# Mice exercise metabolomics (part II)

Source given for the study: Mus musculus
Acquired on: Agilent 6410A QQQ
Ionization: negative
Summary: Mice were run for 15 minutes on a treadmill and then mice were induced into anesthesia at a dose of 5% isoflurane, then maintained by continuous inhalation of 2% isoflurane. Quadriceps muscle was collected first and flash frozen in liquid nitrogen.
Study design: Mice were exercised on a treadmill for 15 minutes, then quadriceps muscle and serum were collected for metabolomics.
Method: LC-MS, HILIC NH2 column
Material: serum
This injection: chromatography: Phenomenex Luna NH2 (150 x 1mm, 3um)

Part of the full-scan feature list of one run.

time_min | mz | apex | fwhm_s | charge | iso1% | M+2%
7.91 | 209.071 | 9.3e2 | 28 | - | - | -
7.91 | 956.244 | 7.3e2 | 7 | - | - | -
7.93 | 217.032 | 8.8e2 | 21 | - | - | -
7.95 | 180.991 | 1.6e3 | 71 | - | - | -
7.98 | 330.920 | 7.5e2 | 17 | - | - | -
8.01 | 230.987 | 1.5e3 | 74 | - | - | -
8.01 | 194.907 | 9.8e2 | 15 | - | - | -
8.01 | 144.069 | 7.4e2 | 8 | - | - | -
8.03 | 394.973 | 7.1e2 | 4 | - | - | -
8.08 | 271.085 | 1.0e3 | 10 | - | - | -
8.08 | 271.155 | 7.4e2 | 5 | - | - | -
8.10 | 380.977 | 8.2e2 | 39 | - | - | -
8.10 | 77.041 | 8.0e2 | 9 | - | - | -
8.11 | 136.898 | 9.3e2 | 10 | - | - | -
8.13 | 241.220 | 7.9e2 | 9 | - | - | -
8.13 | 326.030 | 7.4e2 | 10 | - | - | -
8.16 | 262.061 | 7.3e2 | 25 | - | - | -
8.20 | 59.015 | 2.6e3 | 83 | - | - | -
8.20 | 544.959 | 8.7e2 | 8 | - | - | -
8.20 | 271.159 | 7.5e2 | 7 | - | - | -
8.21 | 244.984 | 7.2e2 | 17 | - | - | -
8.21 | 345.089 | 7.1e2 | 19 | - | - | -
8.25 | 325.022 | 1.0e3 | 15 | - | - | -
8.25 | 136.893 | 9.5e2 | 16 | - | - | -
8.28 | 444.973 | 9.0e2 | 99 | - | - | -
8.30 | 263.057 | 1.2e3 | 47 | - | - | -
8.31 | 195.812 | 2.2e3 | 84 | - | - | -
8.31 | 280.985 | 1.3e3 | 13 | - | - | -
8.31 | 544.968 | 7.9e2 | 27 | - | - | -
8.33 | 288.911 | 1.1e3 | 8 | - | - | -
8.33 | 344.982 | 8.4e2 | 75 | - | - | -
8.35 | 245.042 | 7.2e2 | 22 | - | - | -
8.41 | 217.028 | 1.1e3 | 33 | - | - | -
8.41 | 211.065 | 7.1e2 | 40 | - | - | -
8.43 | 194.988 | 7.7e2 | 92 | - | - | -
8.43 | 166.947 | 7.2e2 | 14 | - | - | -
8.45 | 134.896 | 2.5e3 | 118 | - | - | -
8.45 | 280.982 | 1.2e3 | 31 | - | - | -
8.45 | 136.896 | 8.5e2 | 21 | - | - | -
8.46 | 157.124 | 2.8e3 | 45 | 1 | 13 | -
8.48 | 136.965 | 1.1e3 | 71 | - | - | -
8.51 | 284.268 | 8.6e2 | 84 | - | - | -
8.51 | 330.917 | 7.3e2 | 13 | - | - | -
8.53 | 394.976 | 8.3e2 | 76 | - | - | -
8.53 | 1031.979 | 7.2e2 | 32 | - | - | -
8.55 | 76.956 | 1.1e3 | 29 | - | - | -
8.55 | 118.943 | 8.3e2 | 14 | - | - | -
8.56 | 280.984 | 1.3e3 | 63 | - | - | -
8.60 | 194.907 | 9.6e2 | 25 | - | - | -
8.61 | 176.045 | 1.8e3 | 20 | - | - | -
8.63 | 248.043 | 1.4e3 | 17 | - | - | -
8.63 | 209.068 | 8.8e2 | 54 | - | - | -
8.66 | 144.067 | 8.2e2 | 22 | - | - | -
8.66 | 271.159 | 7.5e2 | 9 | - | - | -
8.68 | 177.045 | 1.0e3 | 10 | - | - | -
8.71 | 161.011 | 2.5e3 | 66 | - | - | -
8.71 | 154.948 | 1.7e3 | 9 | - | - | -
8.71 | 78.953 | 7.1e2 | 68 | - | - | -
8.73 | 199.171 | 1.4e3 | 43 | - | - | -
8.76 | 162.840 | 1.2e3 | 68 | - | - | -
8.78 | 227.202 | 1.3e3 | 54 | - | - | -
8.78 | 225.081 | 8.2e2 | 12 | - | - | -
8.80 | 325.020 | 1.2e3 | 30 | - | - | -
8.80 | 234.924 | 7.5e2 | 32 | - | - | -
8.83 | 197.809 | 2.6e3 | 138 | - | - | -
8.85 | 141.018 | 2.5e3 | 81 | - | - | -
8.85 | 136.895 | 9.1e2 | 19 | - | - | -
8.85 | 280.981 | 9.1e2 | 9 | - | - | -
8.86 | 199.805 | 1.4e3 | 186 | - | - | -
8.86 | 263.053 | 1.1e3 | 9 | - | - | -
8.88 | 256.238 | 1.2e3 | 8 | - | - | -
8.88 | 271.086 | 1.1e3 | 4 | - | - | -
8.88 | 880.023 | 9.4e2 | 40 | - | - | -
8.88 | 968.001 | 8.0e2 | 84 | - | - | -
8.93 | 143.113 | 1.7e3 | 4 | - | - | -
8.93 | 325.024 | 1.1e3 | 7 | - | - | -
8.93 | 119.032 | 9.5e2 | 4 | - | - | -
8.95 | 209.072 | 7.9e2 | 7 | - | - | -
8.95 | 250.050 | 7.9e2 | 5 | - | - | -
8.95 | 135.974 | 7.4e2 | 6 | - | - | -
8.96 | 283.271 | 2.7e3 | 4 | - | - | -
8.96 | 197.814 | 1.5e3 | 4 | - | - | -
8.96 | 76.961 | 8.6e2 | 5 | - | - | -
8.96 | 330.983 | 7.6e2 | 9 | - | - | -
8.96 | 233.929 | 7.2e2 | 5 | - | - | -
8.98 | 288.910 | 1.7e3 | 26 | - | - | -
8.98 | 339.036 | 1.3e3 | 38 | - | - | -
9.01 | 136.899 | 1.0e3 | 15 | - | - | -
9.03 | 171.140 | 1.9e3 | 32 | - | - | -
9.03 | 263.056 | 1.4e3 | 22 | - | - | -
9.03 | 209.936 | 7.9e2 | 21 | - | - | -
9.05 | 285.102 | 2.6e3 | 57 | 1 | 16 | -
9.05 | 230.985 | 1.6e3 | 5 | - | - | -
9.05 | 248.043 | 1.6e3 | 8 | - | - | -
9.05 | 217.030 | 1.1e3 | 7 | - | - | -
9.05 | 417.069 | 8.0e2 | 6 | - | - | -
9.05 | 284.271 | 7.5e2 | 8 | - | - | -
9.06 | 76.956 | 8.9e2 | 28 | - | - | -
9.06 | 116.965 | 7.1e2 | 12 | - | - | -
9.08 | 208.073 | 1.3e3 | 15 | - | - | -
9.08 | 997.020 | 8.8e2 | 20 | - | - | -
9.08 | 380.977 | 7.7e2 | 77 | - | - | -
9.10 | 130.993 | 1.5e3 | 26 | - | - | -
9.11 | 143.109 | 1.9e3 | 53 | - | - | -
9.11 | 115.077 | 1.8e3 | 137 | - | - | -
9.13 | 193.055 | 2.0e3 | 45 | - | - | -
9.15 | 180.992 | 1.2e3 | 31 | - | - | -
9.15 | 227.203 | 1.2e3 | 75 | - | - | -
9.15 | 194.909 | 9.1e2 | 7 | - | - | -
9.15 | 234.925 | 7.5e2 | 17 | - | - | -
9.16 | 143.107 | 1.6e3 | 13 | - | - | -
9.16 | 128.037 | 1.1e3 | 15 | - | - | -
9.18 | 494.975 | 7.4e2 | 25 | - | - | -
9.20 | 199.171 | 1.1e3 | 21 | - | - | -
9.20 | 997.013 | 1.0e3 | 119 | - | - | -
9.20 | 330.081 | 8.4e2 | 17 | - | - | -
9.23 | 241.217 | 7.9e2 | 19 | - | - | -
9.25 | 544.966 | 7.2e2 | 103 | - | - | -
9.26 | 339.036 | 1.4e3 | 17 | - | - | -
9.26 | 256.235 | 1.0e3 | 9 | - | - | -
9.26 | 329.093 | 7.4e2 | 31 | - | - | -
9.26 | 217.026 | 7.4e2 | 15 | - | - | -
9.28 | 233.925 | 9.6e2 | 22 | - | - | -
9.28 | 161.844 | 9.2e2 | 18 | - | - | -
9.28 | 331.100 | 7.9e2 | 19 | - | - | -
9.31 | 314.906 | 8.2e2 | 7 | - | - | -
9.31 | 262.065 | 7.3e2 | 6 | - | - | -
9.31 | 209.066 | 7.1e2 | 20 | - | - | -
9.33 | 330.978 | 7.9e2 | 19 | - | - | -
9.35 | 176.046 | 1.8e3 | 129 | - | - | -
9.35 | 177.041 | 7.8e2 | 23 | - | - | -
9.35 | 284.269 | 7.4e2 | 58 | - | - | -
9.36 | 164.837 | 7.1e2 | 19 | - | - | -
9.38 | 330.921 | 2.3e3 | 17 | - | - | -
9.38 | 312.907 | 1.9e3 | 11 | - | - | -
9.38 | 177.042 | 1.1e3 | 13 | - | - | -
9.38 | 162.077 | 1.1e3 | 8 | - | - | -
9.38 | 159.846 | 8.9e2 | 43 | - | - | -
9.38 | 276.049 | 8.4e2 | 16 | - | - | -
9.38 | 235.180 | 7.9e2 | 8 | - | - | -
9.40 | 157.124 | 2.8e3 | 193 | - | - | -
9.40 | 263.055 | 1.7e3 | 52 | - | - | -
9.40 | 332.917 | 1.4e3 | 15 | - | - | -
9.40 | 257.924 | 1.0e3 | 9 | - | - | -
9.40 | 365.032 | 8.6e2 | 24 | - | - | -
9.40 | 329.101 | 8.2e2 | 9 | - | - | -
9.40 | 316.063 | 7.2e2 | 11 | - | - | -
9.41 | 262.060 | 1.1e3 | 29 | - | - | -
9.41 | 331.108 | 9.3e2 | 32 | - | - | -
9.43 | 958.973 | 1.6e3 | 179 | - | - | -
9.43 | 271.159 | 1.2e3 | 33 | - | - | -
9.43 | 250.043 | 8.1e2 | 18 | - | - | -
9.45 | 134.898 | 2.9e3 | 106 | - | - | -
9.45 | 312.911 | 1.8e3 | 14 | - | - | -
9.45 | 336.900 | 8.9e2 | 18 | - | - | -
9.45 | 311.912 | 7.3e2 | 13 | - | - | -
9.45 | 388.132 | 7.3e2 | 18 | - | - | -
9.46 | 161.014 | 1.1e3 | 9 | - | - | -
9.50 | 417.076 | 8.8e2 | 6 | - | - | -
9.51 | 330.080 | 1.0e3 | 33 | - | - | -
9.53 | 209.935 | 1.3e3 | 65 | - | - | -
9.56 | 314.903 | 7.9e2 | 14 | - | - | -
9.56 | 326.028 | 7.6e2 | 23 | - | - | -
9.58 | 171.138 | 1.8e3 | 14 | - | - | -
9.60 | 180.990 | 9.6e2 | 7 | - | - | -
9.65 | 345.090 | 1.4e3 | 53 | - | - | -
9.68 | 209.932 | 1.3e3 | 9 | - | - | -
9.68 | 329.093 | 7.8e2 | 29 | - | - | -
9.70 | 194.907 | 1.0e3 | 33 | - | - | -
9.70 | 287.914 | 7.3e2 | 28 | - | - | -
9.71 | 241.218 | 8.1e2 | 28 | - | - | -
9.71 | 276.055 | 7.1e2 | 10 | - | - | -
9.75 | 115.079 | 1.5e3 | 9 | - | - | -
9.75 | 330.977 | 9.0e2 | 30 | - | - | -
9.76 | 250.045 | 7.5e2 | 7 | - | - | -
9.76 | 176.984 | 7.3e2 | 23 | - | - | -
9.80 | 339.035 | 1.3e3 | 55 | - | - | -
9.81 | 130.993 | 1.5e3 | 105 | - | - | -
9.83 | 208.072 | 1.3e3 | 59 | - | - | -
9.85 | 177.044 | 8.5e2 | 25 | - | - | -
9.86 | 325.021 | 1.8e3 | 45 | - | - | -
9.86 | 227.202 | 9.6e2 | 6 | - | - | -
9.86 | 417.075 | 8.7e2 | 17 | - | - | -
9.88 | 256.238 | 1.3e3 | 113 | - | - | -
9.90 | 705.993 | 7.8e2 | 96 | - | - | -
9.91 | 129.093 | 1.1e3 | 62 | - | - | -
9.93 | 137.036 | 2.0e3 | 13 | - | - | -
9.93 | 136.937 | 8.5e2 | 14 | - | - | -
9.93 | 250.042 | 7.1e2 | 25 | - | - | -
9.95 | 330.919 | 1.5e3 | 25 | - | - | -
9.96 | 417.071 | 8.5e2 | 37 | - | - | -
9.98 | 288.067 | 7.7e2 | 19 | - | - | -
9.98 | 330.975 | 7.1e2 | 13 | - | - | -
10.00 | 193.055 | 1.6e3 | 44 | - | - | -
10.00 | 263.055 | 1.2e3 | 28 | - | - | -
10.03 | 180.992 | 1.3e3 | 22 | - | - | -
10.03 | 161.841 | 8.6e2 | 17 | - | - | -
10.05 | 274.053 | 1.9e3 | 98 | - | - | -
10.05 | 316.063 | 8.3e2 | 26 | - | - | -
10.05 | 250.980 | 7.4e2 | 25 | - | - | -
